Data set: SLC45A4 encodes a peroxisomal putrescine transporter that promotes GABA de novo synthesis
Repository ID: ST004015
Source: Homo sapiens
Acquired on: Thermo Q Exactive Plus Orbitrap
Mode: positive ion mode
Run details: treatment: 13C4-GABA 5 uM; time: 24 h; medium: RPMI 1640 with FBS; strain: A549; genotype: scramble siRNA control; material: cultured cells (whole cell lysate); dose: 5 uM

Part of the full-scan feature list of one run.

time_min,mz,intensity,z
2.12,664.490,4.5e4,-
2.12,239.148,2.0e5,-
2.12,785.646,2.0e5,-
2.12,156.138,1.8e5,-
2.12,728.556,1.7e5,-
2.12,836.544,1.3e5,1
2.12,862.629,1.3e5,1
2.12,727.541,1.1e5,-
2.12,309.126,1.1e5,-
2.12,385.753,9.9e4,-
2.12,371.264,9.4e4,-
2.12,864.645,8.6e4,1
2.12,775.638,8.2e4,-
2.12,877.559,7.9e4,-
2.12,208.216,5.9e4,-
2.12,603.533,5.6e4,-
2.13,800.614,2.2e5,1
2.13,627.665,1.0e5,-
2.13,740.555,9.2e4,-
2.13,388.253,8.3e4,-
2.13,132.105,7.4e4,-
2.13,432.279,6.9e4,-
2.13,845.655,6.4e4,-
2.13,554.287,5.8e4,-
2.13,391.777,1.3e5,-
2.13,838.557,1.1e5,1
2.13,791.613,9.2e4,-
2.13,676.489,4.8e4,-
2.14,218.015,2.7e5,-
2.14,399.769,2.0e5,-
2.14,734.497,1.1e5,-
2.14,412.776,6.6e4,-
2.14,157.097,6.5e4,-
2.14,279.101,6.1e4,-
2.14,112.112,5.0e4,-
2.14,174.149,1.1e5,-
2.14,281.164,6.4e4,-
2.15,176.989,6.7e4,-
2.15,120.048,1.1e5,-
2.15,310.201,4.3e4,-
2.16,80.021,2.4e5,-
2.16,398.761,6.4e4,-
2.16,792.620,5.6e4,-
2.16,380.163,4.5e4,-
2.17,725.556,2.4e5,1
2.17,244.190,1.8e5,-
2.17,798.538,5.5e4,-
2.17,239.175,3.9e4,-
2.18,183.061,8.4e4,-
2.18,173.078,1.8e5,-
2.19,114.128,7.5e4,-
2.19,289.248,7.3e4,-
2.19,384.207,6.0e4,-
2.19,105.043,3.6e4,-
2.20,101.108,5.9e4,-
2.20,159.185,3.3e4,-
2.20,115.117,7.0e4,-
2.21,252.159,4.1e4,-
2.21,133.086,3.1e4,-
2.22,211.012,1.0e5,-
2.22,125.107,8.1e4,-
2.22,478.323,4.5e4,-
2.22,166.667,2.8e5,2
2.22,299.109,7.2e4,-
2.23,187.191,6.5e4,-
2.23,129.139,5.7e4,-
2.23,146.019,5.2e4,-
2.23,223.096,3.7e4,-
2.23,130.086,7.5e4,-
2.23,790.622,3.7e4,-
2.23,162.969,3.6e4,-
2.24,203.223,1.9e5,-
2.24,239.977,7.5e4,-
2.24,273.253,4.6e4,-
2.24,149.013,6.1e4,-
2.24,182.009,3.2e4,-
2.25,217.106,9.0e4,-
2.26,225.997,4.7e4,-
2.26,101.116,3.1e4,-
2.26,401.206,5.3e4,-
2.27,165.001,3.7e4,-
2.28,431.383,1.3e5,-
2.28,444.379,1.3e5,1
2.28,147.168,8.3e4,-
2.28,188.175,8.1e4,-
2.29,379.993,1.3e5,-
2.29,72.081,4.4e4,-
2.29,129.094,1.2e5,-
2.29,365.135,6.6e4,-
2.30,419.274,1.7e5,-
2.30,217.106,9.4e4,-
2.30,344.984,7.5e4,-
2.30,112.979,5.6e4,-
2.30,89.108,4.9e4,-
2.30,239.665,4.4e4,-
2.30,162.008,3.2e4,-
2.32,188.128,3.0e5,1
2.32,408.285,3.1e4,-
2.32,128.953,1.2e5,-
2.32,147.076,3.5e4,-
2.32,237.978,3.4e4,-
2.33,263.984,4.7e4,-
2.33,223.008,1.3e5,-
2.34,158.996,1.1e5,-
2.34,208.024,3.8e4,-
2.34,240.999,3.6e4,-
2.34,356.989,3.1e4,-
2.35,159.970,5.7e4,-
2.35,408.308,5.3e4,-
2.35,329.243,4.6e4,-
2.35,141.998,4.4e4,-
2.35,363.227,3.2e4,-
2.36,125.025,3.3e4,-
2.38,158.972,5.2e4,-
2.38,97.992,5.2e4,-
2.38,432.387,4.0e4,-
2.39,206.027,2.3e5,-
2.39,198.989,1.7e5,-
2.39,201.026,1.4e5,-
2.39,177.007,5.0e4,-
2.39,97.076,1.4e5,-
2.39,107.967,1.0e5,-
2.39,214.987,6.5e4,-
2.39,302.973,5.5e4,-
2.39,552.909,4.1e4,-
2.40,158.165,5.9e4,-
2.40,260.044,4.9e4,-
2.40,274.273,3.2e4,-
2.41,389.214,5.2e4,-
2.41,245.971,3.3e4,-
2.41,247.003,1.4e5,-
2.42,296.242,4.3e4,-
2.43,181.982,4.8e4,-
2.43,420.278,4.0e4,-
2.44,202.180,1.3e5,-
2.44,146.067,6.0e4,-
2.45,265.955,1.3e5,-
2.45,239.088,4.0e4,-
2.45,242.052,1.1e5,-
2.46,339.970,4.1e4,-
2.47,139.018,6.6e4,-
2.47,320.895,3.3e4,-
2.47,130.123,3.1e4,-
2.48,315.963,3.6e4,-
2.48,196.952,3.2e4,-
2.50,126.022,3.9e4,-
2.51,278.955,4.2e4,-
2.51,133.101,3.2e4,-
2.51,233.078,7.4e4,-
2.51,364.016,5.9e4,-
2.51,176.996,4.7e4,-
2.51,404.992,4.6e4,-
2.51,322.005,3.7e4,-
2.51,378.959,3.6e4,-
2.52,205.998,4.1e4,-
2.52,145.133,3.1e4,-
2.53,420.970,1.2e5,-
2.53,496.956,7.0e4,-
2.53,423.944,3.7e4,-
2.53,325.143,3.6e4,-
2.53,270.279,3.1e4,-
2.54,218.033,2.1e5,-
2.54,184.056,3.9e4,-
2.54,241.010,3.1e4,-
2.55,157.083,5.2e4,-
2.55,296.956,4.6e4,-
2.56,337.104,6.8e4,-
2.57,339.017,2.4e5,-
2.57,578.904,4.3e4,-
2.57,554.904,1.9e5,-
2.57,185.080,3.5e4,-
2.58,159.007,3.2e4,-
2.62,245.042,3.3e4,-
2.63,179.128,3.2e4,-
2.65,297.006,9.8e4,-
2.66,340.996,8.3e4,-
2.66,162.907,4.0e4,-
2.66,342.975,3.4e4,-
2.66,280.979,3.2e4,-
2.68,322.989,7.5e4,-
2.68,183.024,1.2e5,-
2.68,455.979,5.6e4,-
2.68,189.018,4.3e4,-
2.69,382.968,6.5e4,-
2.70,414.953,3.1e4,-
2.70,150.055,5.8e4,-
2.70,141.983,3.8e4,-
2.71,227.069,3.6e4,-
2.72,168.065,1.6e5,-
2.73,254.996,4.2e4,-
2.73,84.064,3.1e4,-
2.74,183.032,6.1e4,-
2.74,166.054,1.5e5,-
2.74,323.039,1.1e5,-
2.74,204.016,5.4e4,-
2.76,255.980,1.3e5,-
2.76,299.970,1.1e5,-
2.77,341.941,5.1e4,-
2.77,202.013,3.3e4,-
2.79,167.964,4.3e4,-
